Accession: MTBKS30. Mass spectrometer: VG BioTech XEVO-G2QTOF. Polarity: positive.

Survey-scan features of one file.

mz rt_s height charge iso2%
139.003 74 3.0e2 - -
111.006 75 1.8e2 - -
111.007 84 2.5e2 - -
139.003 89 3.3e2 - -
147.930 715 1.6e2 - -
149.931 715 1.4e2 - -
122.963 723 4.3e1 - -
89.506 730 9.2e1 - -
113.963 735 7.2e1 - -
89.505 742 1.1e2 - -
113.966 747 5.9e1 - -
98.512 747 2.5e1 - -
122.966 749 4.1e1 - -
89.507 752 1.1e2 - -
113.964 764 5.9e1 - -
113.963 782 7.7e1 - -
